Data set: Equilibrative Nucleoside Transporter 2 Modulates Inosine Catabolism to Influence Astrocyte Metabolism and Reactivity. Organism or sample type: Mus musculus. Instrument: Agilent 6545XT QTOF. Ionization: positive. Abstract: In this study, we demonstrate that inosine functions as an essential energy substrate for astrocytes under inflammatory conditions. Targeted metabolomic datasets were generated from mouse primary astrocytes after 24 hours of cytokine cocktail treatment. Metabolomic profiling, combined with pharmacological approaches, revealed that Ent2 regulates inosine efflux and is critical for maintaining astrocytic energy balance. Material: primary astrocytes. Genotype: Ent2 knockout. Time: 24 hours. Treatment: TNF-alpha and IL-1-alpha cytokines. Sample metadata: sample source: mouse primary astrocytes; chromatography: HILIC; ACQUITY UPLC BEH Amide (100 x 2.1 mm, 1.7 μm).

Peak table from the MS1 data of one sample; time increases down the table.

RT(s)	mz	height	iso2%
270	481.021	7.7e2	-
270	496.995	5.8e2	-
270	292.042	5.2e2	-
270	358.052	4.5e2	-
270	534.951	4.2e2	-
270	518.977	4.2e2	-
271	113.023	5.8e2	-
271	241.130	1.2e3	-
271	399.015	3.2e2	-
272	446.936	1.2e3	-
272	207.998	1.1e3	-
272	131.034	7.2e2	-
272	186.017	7.0e2	-
272	637.952	5.9e2	-
272	192.024	4.8e2	-
272	463.317	4.5e2	-
272	184.074	4.2e2	-
272	225.970	3.3e2	-
272	448.934	3.1e2	-
272	430.962	1.4e3	-
272	296.116	1.1e3	-
272	229.980	9.5e2	-
272	414.988	9.5e2	-
272	468.918	8.6e2	-
272	375.098	7.8e2	-
272	57.034	6.8e2	-
272	653.926	5.5e2	-
272	675.909	3.6e2	-
272	170.092	3.3e2	-
273	452.944	7.9e2	-
273	263.926	5.1e2	-
273	247.953	4.2e2	-
273	484.891	4.0e2	-
273	177.124	3.5e2	-
274	129.102	9.3e2	-
274	99.044	2.8e2	-
275	165.054	4.2e2	-
275	354.778	3.8e2	-
275	213.208	3.4e2	-
275	140.126	3.0e2	-
